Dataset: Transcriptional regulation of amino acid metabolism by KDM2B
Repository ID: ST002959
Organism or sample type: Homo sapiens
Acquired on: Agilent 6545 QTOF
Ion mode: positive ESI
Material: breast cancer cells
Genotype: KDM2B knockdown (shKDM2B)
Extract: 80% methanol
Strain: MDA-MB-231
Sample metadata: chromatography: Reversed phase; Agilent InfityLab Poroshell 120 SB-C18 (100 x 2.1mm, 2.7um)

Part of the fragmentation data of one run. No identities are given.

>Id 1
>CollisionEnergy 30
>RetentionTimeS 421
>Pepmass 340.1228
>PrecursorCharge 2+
Mass | I(rel) [%]
52.658 | 4
70.231 | 4
70.405 | 4
71.771 | 6
79.789 | 4
122.188 | 4
130.051 | 4
132.835 | 5
136.040 | 12
138.054 | 5
193.063 | 5
203.574 | 6
279.197 | 4
285.606 | 42
286.106 | 21
299.601 | 100
300.102 | 28
308.608 | 6
355.611 | 5
384.051 | 4
388.130 | 21
406.140 | 5
571.509 | 4

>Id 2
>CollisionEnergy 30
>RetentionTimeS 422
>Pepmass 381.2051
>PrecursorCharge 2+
Mass | I(rel) [%]
72.082 | 35
72.647 | 20
82.367 | 14
84.082 | 22
86.097 | 29
88.040 | 34
90.056 | 49
96.222 | 14
102.055 | 25
129.102 | 100
130.051 | 30
175.072 | 49
201.087 | 24
203.068 | 15
240.803 | 16
336.826 | 25
354.836 | 64

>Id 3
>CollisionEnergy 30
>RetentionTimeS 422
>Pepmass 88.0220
Mass | I(rel) [%]
56.051 | 4
69.071 | 6
70.066 | 100
72.999 | 10

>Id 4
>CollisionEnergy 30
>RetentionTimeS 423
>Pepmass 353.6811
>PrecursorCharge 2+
Mass | I(rel) [%]
53.244 | 5
70.066 | 26
70.205 | 4
71.505 | 5
72.262 | 8
76.124 | 4
84.082 | 8
86.027 | 5
102.056 | 4
129.102 | 27
130.066 | 6
132.082 | 25
151.596 | 5
159.093 | 48
170.061 | 92
171.064 | 9
227.102 | 6
245.112 | 100
276.174 | 6
373.208 | 7
491.788 | 6
707.727 | 5

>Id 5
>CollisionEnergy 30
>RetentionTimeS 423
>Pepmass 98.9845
Mass | I(rel) [%]
55.055 | 2
58.066 | 1
70.066 | 1
71.050 | 2
72.045 | 1
72.949 | 1
80.975 | 1
83.086 | 1
88.124 | 1
93.056 | 1
98.984 | 100

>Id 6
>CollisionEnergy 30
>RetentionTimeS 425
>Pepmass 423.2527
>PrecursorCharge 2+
Mass | I(rel) [%]
70.066 | 95
82.652 | 18
84.081 | 47
119.280 | 16
120.081 | 18
121.831 | 18
129.102 | 41
130.086 | 84
134.875 | 21
147.113 | 52
218.150 | 38
238.156 | 18
244.144 | 36
300.686 | 53
404.561 | 23
418.219 | 100
419.226 | 35
423.252 | 34
600.353 | 36
628.362 | 42
671.403 | 32
700.392 | 24
736.221 | 21

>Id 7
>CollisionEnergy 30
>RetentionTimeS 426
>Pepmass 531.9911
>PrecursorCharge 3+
Mass | I(rel) [%]
120.081 | 63
122.659 | 38
129.102 | 79
136.076 | 100
157.134 | 65
185.128 | 91
194.905 | 43
199.699 | 39
223.108 | 79
282.546 | 38
325.911 | 41
366.462 | 41
605.873 | 51

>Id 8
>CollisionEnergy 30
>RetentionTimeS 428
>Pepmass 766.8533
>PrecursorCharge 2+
Mass | I(rel) [%]
133.062 | 64
173.057 | 20
186.088 | 28
215.101 | 12
217.136 | 20
229.095 | 11
232.130 | 36
288.081 | 15
301.116 | 9
340.127 | 8
401.225 | 11
472.728 | 9
530.279 | 7
558.755 | 9
573.315 | 7
586.762 | 8
601.316 | 8
686.281 | 8
716.345 | 100
717.346 | 24
813.401 | 7
829.416 | 34
830.445 | 11
944.456 | 68
945.449 | 29
1001.478 | 15
1002.458 | 8
1116.516 | 40
1117.504 | 24
1173.531 | 24
1174.518 | 13
1272.510 | 7
1273.565 | 32
1274.593 | 16
1301.566 | 44
1302.585 | 25

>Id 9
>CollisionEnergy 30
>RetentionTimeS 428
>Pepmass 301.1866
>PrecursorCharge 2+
Mass | I(rel) [%]
69.071 | 5
70.066 | 8
70.253 | 4
84.045 | 23
86.097 | 100
89.060 | 4
97.728 | 2
102.055 | 4
112.087 | 7
115.087 | 5
118.087 | 5
129.066 | 28
130.069 | 3
132.102 | 7
157.134 | 25
175.120 | 4
185.128 | 19
186.124 | 3
189.124 | 19
197.128 | 74
198.132 | 6
211.119 | 18
215.138 | 10
225.122 | 4
228.146 | 8
246.157 | 39
247.160 | 4
267.122 | 3
271.176 | 6
288.201 | 22
289.206 | 3
359.239 | 86
360.241 | 15
424.270 | 3
452.263 | 7
472.329 | 7

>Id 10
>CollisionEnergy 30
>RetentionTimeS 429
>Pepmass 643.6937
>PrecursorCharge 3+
Mass | I(rel) [%]
152.082 | 14
180.076 | 13
186.124 | 48
207.087 | 13
225.099 | 100
245.189 | 27
290.160 | 32
338.184 | 26
523.307 | 18
556.632 | 13
556.968 | 21
562.305 | 26
593.986 | 17
594.329 | 14
618.384 | 16
674.366 | 13
721.386 | 14
721.901 | 14
730.906 | 22
770.409 | 12
774.420 | 12
778.916 | 28
779.411 | 18
787.942 | 14
822.968 | 13
833.936 | 14
842.962 | 23
1049.508 | 38
1050.509 | 24
1162.606 | 32
1163.621 | 21
1293.695 | 28
1294.711 | 18
1347.716 | 15
1406.791 | 18
1538.537 | 12

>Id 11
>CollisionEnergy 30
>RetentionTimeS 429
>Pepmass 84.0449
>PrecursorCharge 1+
Mass | I(rel) [%]
55.055 | 2
56.050 | 16
71.953 | 1
84.045 | 100

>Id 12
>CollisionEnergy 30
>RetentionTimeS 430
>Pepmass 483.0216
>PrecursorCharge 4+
Mass | I(rel) [%]
173.129 | 32
179.092 | 16
186.124 | 63
190.389 | 15
195.088 | 15
197.104 | 16
216.132 | 35
225.099 | 100
290.160 | 27
309.690 | 21
310.187 | 14
338.184 | 22
505.290 | 21
523.307 | 31
559.295 | 14
567.808 | 23
572.807 | 31
573.302 | 32
581.806 | 50
736.372 | 16
834.393 | 23
864.417 | 20
921.422 | 16
922.431 | 24
938.446 | 20
1001.255 | 16
1049.508 | 52
1051.543 | 19

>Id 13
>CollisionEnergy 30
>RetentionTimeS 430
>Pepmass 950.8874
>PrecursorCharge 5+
Mass | I(rel) [%]
519.288 | 46
648.336 | 31
776.386 | 52
787.896 | 84
788.398 | 80
788.908 | 32
902.357 | 30
905.439 | 92
906.459 | 38
929.486 | 28
938.282 | 30
938.473 | 40
938.859 | 74
947.703 | 39
947.896 | 66
948.090 | 57
950.893 | 34
952.508 | 42
1018.513 | 40
1060.231 | 29
1083.562 | 31
1083.833 | 48
1099.327 | 31
1099.569 | 68
1099.811 | 100
1100.053 | 55
1100.330 | 53
1119.549 | 42
1120.580 | 29
1222.661 | 30
1246.315 | 34
1246.648 | 49
1248.613 | 61
1249.618 | 37
1574.828 | 77
1575.774 | 58

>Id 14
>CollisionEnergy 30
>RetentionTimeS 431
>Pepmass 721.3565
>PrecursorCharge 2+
Mass | I(rel) [%]
136.076 | 45
137.080 | 10
172.070 | 11
177.086 | 32
193.098 | 14
249.158 | 11
347.135 | 17
403.245 | 17
466.732 | 15
518.270 | 64
519.277 | 16
529.273 | 12
535.294 | 10
545.263 | 17
545.746 | 11
553.778 | 13
554.263 | 94
554.772 | 50
559.257 | 21
562.776 | 100
563.283 | 55
567.770 | 16
568.258 | 20
568.759 | 19
576.781 | 12
610.811 | 16
619.318 | 18
619.815 | 12
620.313 | 10
761.392 | 28
932.449 | 12
972.445 | 14
989.461 | 16
1124.540 | 24
1125.542 | 12
1152.557 | 10

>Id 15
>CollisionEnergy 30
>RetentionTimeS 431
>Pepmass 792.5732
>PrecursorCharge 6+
Mass | I(rel) [%]
391.195 | 13
519.299 | 22
560.287 | 12
569.261 | 13
648.336 | 16
688.863 | 19
717.488 | 12
739.394 | 19
739.871 | 20
776.406 | 21
777.392 | 18
787.898 | 100
788.400 | 62
788.908 | 37
789.307 | 14
845.451 | 13
902.357 | 40
905.450 | 42
906.433 | 21
916.981 | 18
917.245 | 12
917.482 | 25
923.468 | 15
934.993 | 35
935.481 | 18
952.006 | 16
952.508 | 21
959.517 | 16
963.532 | 20
1015.437 | 17
1018.513 | 15
1119.549 | 22
1248.613 | 14
1249.618 | 19
1574.825 | 15
1575.833 | 19

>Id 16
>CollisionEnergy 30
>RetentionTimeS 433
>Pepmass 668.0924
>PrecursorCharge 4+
Mass | I(rel) [%]
187.144 | 49
215.138 | 42
219.045 | 36
261.145 | 95
543.408 | 31
608.000 | 45
638.018 | 37
645.683 | 48
646.025 | 44
661.336 | 31
669.706 | 88
670.035 | 33
699.689 | 38
707.709 | 41
708.049 | 76
708.388 | 46
740.387 | 33
740.884 | 32
741.382 | 46
742.052 | 52
742.397 | 64
751.732 | 38
761.403 | 63
761.722 | 55
762.061 | 62
766.731 | 100
767.074 | 72
767.396 | 76
767.719 | 46
788.383 | 40
803.741 | 63
804.087 | 72
804.411 | 80
959.038 | 33
1141.102 | 37
2397.823 | 35

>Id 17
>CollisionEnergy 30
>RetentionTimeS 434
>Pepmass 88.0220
Mass | I(rel) [%]
56.051 | 4
69.071 | 8
70.066 | 100
72.999 | 9

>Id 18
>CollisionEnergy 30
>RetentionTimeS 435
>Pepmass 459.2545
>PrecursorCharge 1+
Mass | I(rel) [%]
70.066 | 3
86.097 | 4
89.060 | 3
114.055 | 3
133.086 | 2
142.050 | 3
160.060 | 100
161.064 | 3

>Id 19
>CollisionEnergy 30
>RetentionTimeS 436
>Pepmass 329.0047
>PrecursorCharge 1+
Mass | I(rel) [%]
88.076 | 2
89.060 | 3
98.985 | 100
174.993 | 9
176.990 | 5
215.141 | 2

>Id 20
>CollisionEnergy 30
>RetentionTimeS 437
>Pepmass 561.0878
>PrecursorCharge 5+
Mass | I(rel) [%]
524.523 | 21
543.120 | 19
625.311 | 32
676.812 | 100
677.315 | 67
678.319 | 23
688.366 | 22
734.027 | 24
734.386 | 31
740.865 | 46
741.363 | 23
1831.431 | 24

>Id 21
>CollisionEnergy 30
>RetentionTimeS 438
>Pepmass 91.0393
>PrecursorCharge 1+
Mass | I(rel) [%]
56.051 | 4
59.031 | 22
70.066 | 9
72.082 | 100
73.047 | 14
77.041 | 10

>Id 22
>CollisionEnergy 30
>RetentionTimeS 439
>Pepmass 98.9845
Mass | I(rel) [%]
55.055 | 1
70.066 | 2
71.050 | 1
81.071 | 1
82.029 | 1
83.086 | 1
84.871 | 1
98.984 | 100

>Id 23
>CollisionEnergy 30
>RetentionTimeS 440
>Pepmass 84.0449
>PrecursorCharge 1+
Mass | I(rel) [%]
55.055 | 2
56.051 | 19
56.966 | 1
71.952 | 1
84.045 | 100

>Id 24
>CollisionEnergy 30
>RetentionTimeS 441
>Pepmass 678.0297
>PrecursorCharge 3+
Mass | I(rel) [%]
158.559 | 13
173.129 | 13
186.124 | 53
197.104 | 17
199.181 | 22
216.135 | 16
225.100 | 100
227.176 | 17
235.111 | 19
290.165 | 25
299.208 | 18
302.160 | 27
450.690 | 13
562.305 | 22
594.000 | 20
600.339 | 19
721.386 | 15
721.901 | 32
722.398 | 24
730.906 | 14
769.902 | 21
774.420 | 16
778.421 | 18
778.916 | 25
787.439 | 32
787.921 | 23
817.465 | 16
821.961 | 32
834.439 | 18
842.962 | 41
843.450 | 24
843.961 | 21
1049.508 | 27
1050.541 | 18
1162.606 | 28
1381.272 | 16

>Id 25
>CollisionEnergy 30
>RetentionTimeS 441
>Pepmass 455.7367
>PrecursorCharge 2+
Mass | I(rel) [%]
70.066 | 17
72.453 | 3
74.299 | 3
84.081 | 83
85.085 | 3
101.107 | 5
120.081 | 17
129.102 | 100
130.106 | 7
147.114 | 3
159.072 | 3
166.087 | 7
172.792 | 3
193.943 | 3
199.106 | 4
226.153 | 35
270.605 | 4
276.169 | 4
277.116 | 4
294.180 | 14
387.204 | 4
391.232 | 24
392.143 | 5
405.210 | 7
502.362 | 3
520.243 | 10
564.080 | 3
893.857 | 4

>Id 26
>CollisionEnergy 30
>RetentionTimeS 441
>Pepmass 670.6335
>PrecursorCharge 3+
Mass | I(rel) [%]
140.439 | 45
143.257 | 43
148.060 | 100
165.103 | 46
188.075 | 43
233.093 | 71
241.083 | 70
258.110 | 65
259.092 | 90
376.117 | 80
561.547 | 44
720.817 | 54
723.338 | 50

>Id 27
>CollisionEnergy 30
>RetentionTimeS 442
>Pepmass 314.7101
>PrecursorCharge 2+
Mass | I(rel) [%]
69.071 | 7
71.587 | 2
86.097 | 100
87.100 | 5
199.180 | 9
254.125 | 3
271.176 | 2
289.164 | 10
385.225 | 4
402.248 | 36
403.253 | 5
515.328 | 35
516.339 | 7

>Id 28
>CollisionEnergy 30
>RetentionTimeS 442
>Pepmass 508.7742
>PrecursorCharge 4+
Mass | I(rel) [%]
149.409 | 25
186.124 | 42
199.181 | 27
225.099 | 43
410.026 | 100
428.041 | 36
523.307 | 38
526.271 | 29
531.811 | 29
572.794 | 48
581.806 | 73
582.312 | 36
624.348 | 35

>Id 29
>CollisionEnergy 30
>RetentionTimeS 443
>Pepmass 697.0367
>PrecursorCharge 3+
Mass | I(rel) [%]
152.082 | 14
179.092 | 20
180.076 | 18
186.124 | 33
195.088 | 15
197.104 | 20
199.181 | 22
225.099 | 100
290.160 | 35
302.160 | 15
320.168 | 14
395.203 | 13
556.296 | 20
562.305 | 23
562.634 | 23
588.329 | 15
594.329 | 43
721.901 | 16
731.413 | 16
735.898 | 18
778.442 | 24
778.916 | 20
779.411 | 24
787.439 | 29
787.921 | 21
842.962 | 24
843.450 | 34
843.961 | 17
1049.508 | 25
1050.509 | 17
1162.606 | 18
1275.702 | 19
1453.725 | 23
1454.671 | 18
1566.795 | 14
2086.865 | 13

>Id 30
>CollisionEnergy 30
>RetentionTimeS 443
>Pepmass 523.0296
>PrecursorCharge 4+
Mass | I(rel) [%]
152.057 | 48
179.049 | 23
186.124 | 56
197.104 | 20
216.135 | 27
217.100 | 25
217.787 | 19
225.100 | 100
290.160 | 42
304.701 | 20
308.171 | 17
338.178 | 18
395.203 | 23
402.348 | 18
413.234 | 17
420.998 | 17
572.807 | 48
573.797 | 27
581.806 | 42
582.312 | 32
779.411 | 22
921.422 | 23
938.446 | 34
1049.508 | 30
1402.797 | 21
1761.470 | 20
1940.760 | 24
